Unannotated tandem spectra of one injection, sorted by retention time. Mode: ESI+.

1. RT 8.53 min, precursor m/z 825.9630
strong (>30%): 825.9557
medium (5-30%): 447.9320 238.9607 545.9558 563.9155 385.7441 693.9355 469.9307 87.0401 164.9814

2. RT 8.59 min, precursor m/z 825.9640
strong (>30%): 825.9747
medium (5-30%): 581.9392 423.1631 245.9393 467.9305 227.9250 810.3776 321.8912 320.9132 303.9339

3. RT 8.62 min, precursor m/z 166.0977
strong (>30%): 166.0950
medium (5-30%): 124.0844

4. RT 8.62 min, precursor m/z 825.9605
strong (>30%): 825.9691
medium (5-30%): 799.5335 324.8111 299.9321 319.9611 321.9425 274.9702 366.9402 245.8955 814.6521

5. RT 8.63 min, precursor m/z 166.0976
strong (>30%): 166.1002
medium (5-30%): 124.0884 125.0797

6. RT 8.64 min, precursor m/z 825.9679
strong (>30%): 825.9671
medium (5-30%): 823.5438 243.9007 557.3055 662.3285 693.9601 245.8891 227.9300 443.2077 299.9247

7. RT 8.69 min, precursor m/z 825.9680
strong (>30%): 825.9661
medium (5-30%): 291.9453 389.2469 290.9296 276.9246 581.8797 317.8946 318.9411 275.1161 337.8926

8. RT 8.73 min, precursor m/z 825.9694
strong (>30%): 825.9678
medium (5-30%): 581.9266 214.2601 449.9134 243.8930 245.8872 693.9537 153.0513 384.7171 822.0242

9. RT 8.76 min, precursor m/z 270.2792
strong (>30%): 270.2779
medium (5-30%): 269.0984 270.1216
weak (<5%): 270.1461

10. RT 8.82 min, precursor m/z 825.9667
strong (>30%): 825.9614
medium (5-30%): 321.9377 581.9454 263.8995 308.9087 247.8870 579.9307 266.9070 222.0778 337.8927

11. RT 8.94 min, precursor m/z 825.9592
strong (>30%): 825.9691
medium (5-30%): 486.6783 229.9211 215.1753 245.9314 285.2275 454.9175 822.5318 582.9161 321.9255

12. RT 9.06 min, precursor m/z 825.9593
strong (>30%): 825.9546
medium (5-30%): 117.0712 381.2960 309.1116 480.4282 812.3640 323.9709 317.9391 807.4309 319.2357

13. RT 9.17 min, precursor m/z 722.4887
strong (>30%): 663.4524 495.2665 439.2001 664.4523 607.3893
medium (5-30%): 551.3216 383.1414 440.2089 685.4253 608.3973

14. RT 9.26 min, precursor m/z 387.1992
strong (>30%): 338.0384 190.9009 295.1824 341.1838 385.2489 327.1085 241.1023

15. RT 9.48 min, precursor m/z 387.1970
strong (>30%): 387.2010
medium (5-30%): 107.9683 385.2674 341.2140 343.1917 123.1212

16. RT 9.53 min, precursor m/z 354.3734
strong (>30%): 222.0427 201.0488
medium (5-30%): 237.1016

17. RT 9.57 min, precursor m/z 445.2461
strong (>30%): 445.2441
medium (5-30%): 115.9676 399.2314 283.0995 171.1004 317.2124 340.0744 273.0865 242.8914 360.2604

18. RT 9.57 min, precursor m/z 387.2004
strong (>30%): 387.1972
medium (5-30%): 296.1888 293.1667 341.1976 385.1953 279.2462 283.1506 311.1070 318.8008 160.1005

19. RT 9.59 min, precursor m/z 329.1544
strong (>30%): 267.1204 259.2170 270.2773 219.1314 255.1033 283.1486 281.8905 260.8242 284.1493

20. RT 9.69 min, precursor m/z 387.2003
strong (>30%): 387.1953 385.2659 341.1805
medium (5-30%): 125.9778 249.1681 385.2280 327.2146 293.0370

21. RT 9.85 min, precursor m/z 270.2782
strong (>30%): 270.2799
medium (5-30%): 155.0386 224.1544

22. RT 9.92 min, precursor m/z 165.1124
strong (>30%): 165.1156
medium (5-30%): 124.0848 107.0629 96.0669

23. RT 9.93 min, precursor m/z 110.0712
strong (>30%): 110.0712
medium (5-30%): 109.0772 110.2019

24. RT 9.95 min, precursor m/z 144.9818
strong (>30%): 121.9660 144.9796
medium (5-30%): 131.9608 116.9653 115.9674 123.9639 117.9768 92.9459 103.9547 117.9553

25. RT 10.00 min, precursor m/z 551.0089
strong (>30%): 320.9179 115.9578 229.9180 527.0119 133.9652 95.0088 117.9558 545.9423 508.9996 509.9867

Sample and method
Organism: Staphylococcus aureus
Acquired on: maXis
Study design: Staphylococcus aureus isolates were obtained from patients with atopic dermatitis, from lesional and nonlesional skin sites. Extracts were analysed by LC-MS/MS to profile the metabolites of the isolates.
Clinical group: atopic dermatitis
Extract: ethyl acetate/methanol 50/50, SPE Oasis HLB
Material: bacterial isolate extract
Dataset: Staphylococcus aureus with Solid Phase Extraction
